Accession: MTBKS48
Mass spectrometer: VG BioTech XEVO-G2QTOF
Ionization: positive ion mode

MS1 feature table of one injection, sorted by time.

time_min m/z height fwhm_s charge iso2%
10.02 313.274 5.3e2 1 - -
10.02 297.146 3.5e2 1 2 -
10.02 141.983 5.7e2 1 - -
10.02 140.995 3.5e2 3 - -
10.03 278.185 4.2e2 2 - -
10.03 184.990 6.6e2 1 - -
10.03 112.519 3.5e2 1 - -
10.03 161.097 5.2e2 3 - -
10.04 111.519 4.2e2 2 - -
10.04 279.097 3.6e2 1 - -
10.04 223.989 6.4e2 1 - -
10.04 262.143 9.6e2 3 - -
10.04 203.111 3.7e2 1 - -
10.04 130.049 3.9e2 1 - -
10.05 454.287 8.2e2 0 - -
10.05 110.021 4.7e2 1 - -
10.05 182.964 3.7e2 1 - -
10.05 284.912 4.7e2 1 - -
10.05 522.352 3.6e2 1 - -
10.06 112.520 3.9e2 1 - -
10.09 186.982 3.8e2 2 - -
10.10 129.055 5.0e2 4 - -
10.10 182.960 3.9e2 1 - -
10.10 111.522 4.5e2 1 - -
10.10 284.903 3.5e2 1 - -
10.11 90.510 3.5e2 1 - -
10.12 657.220 3.5e2 1 - -
10.13 110.023 3.9e2 1 - -
10.13 223.988 6.0e2 2 - -
10.13 673.217 3.6e2 2 - -
10.13 657.206 3.5e2 1 - -
10.14 156.992 3.6e2 2 - -
10.14 116.072 3.3e2 1 - -
10.15 141.983 5.7e2 1 - -
10.15 130.049 3.7e2 1 - -
10.15 140.996 4.0e2 3 - -
10.15 195.994 3.4e2 1 1 -
10.16 223.993 5.7e2 0 - -
10.17 480.313 4.5e2 2 - -
10.17 182.963 3.8e2 1 - -
10.17 284.911 3.4e2 2 - -
10.17 156.989 3.8e2 1 - -
10.17 111.521 4.3e2 2 - -
10.18 186.986 3.6e2 1 - -
10.18 480.304 5.1e2 1 - -
10.18 223.988 4.8e2 2 - -
10.18 480.318 3.7e2 1 - -
10.18 178.991 3.7e2 2 - -
10.19 156.991 3.4e2 3 - -
10.20 480.312 7.1e2 1 - -
10.20 110.023 3.4e2 1 - -
10.20 597.412 3.6e2 1 - -
10.21 182.961 3.5e2 3 - -
10.21 480.306 3.4e2 1 - -
10.22 522.355 7.7e2 2 - -
10.23 90.508 5.3e2 4 - -
10.23 223.988 5.5e2 3 - -
10.24 522.351 5.3e2 1 - -
10.26 522.359 4.4e2 1 - -
10.26 223.991 4.0e2 1 - -
10.26 186.980 4.2e2 2 - -
10.27 279.162 3.4e2 1 - -
10.27 195.991 3.6e2 2 - -
10.27 90.510 5.0e2 2 - -
10.28 178.991 5.0e2 2 - -
10.28 156.990 3.6e2 3 - -
10.29 130.050 3.7e2 4 - -
10.29 113.017 3.4e2 1 - -
10.29 186.982 4.5e2 2 - -
10.30 609.453 4.3e2 0 1 -
10.31 141.985 6.1e2 2 - -
10.31 90.507 5.5e2 2 - -
10.31 140.996 4.8e2 1 - -
10.31 223.988 6.7e2 2 - -
10.32 140.993 3.3e2 1 - -
10.33 111.522 4.4e2 2 - -
10.34 186.977 3.6e2 0 - -
10.35 223.990 6.0e2 1 - -
10.35 141.983 6.1e2 7 - -
10.36 195.990 4.0e2 0 - -
10.37 186.982 4.1e2 1 - -
10.37 182.962 3.7e2 1 - -
10.38 156.990 3.8e2 1 - -
10.38 113.017 3.3e2 3 - -
10.39 137.965 3.5e2 2 - -
10.39 91.506 3.4e2 2 - -
10.39 182.964 3.8e2 2 - -
10.41 223.990 6.4e2 4 - -
10.41 110.021 3.5e2 4 - -
10.43 178.993 4.1e2 1 - -
10.43 90.509 5.6e2 1 - -
10.43 223.986 4.2e2 1 - -
10.43 156.993 3.5e2 1 - -
10.44 112.519 3.5e2 1 - -
10.44 186.984 3.8e2 2 - -
10.45 156.990 4.0e2 2 - -
10.45 110.020 3.9e2 1 - -
10.45 182.962 4.1e2 3 - -
10.45 223.990 7.2e2 1 - -
10.46 581.431 3.9e2 2 - -
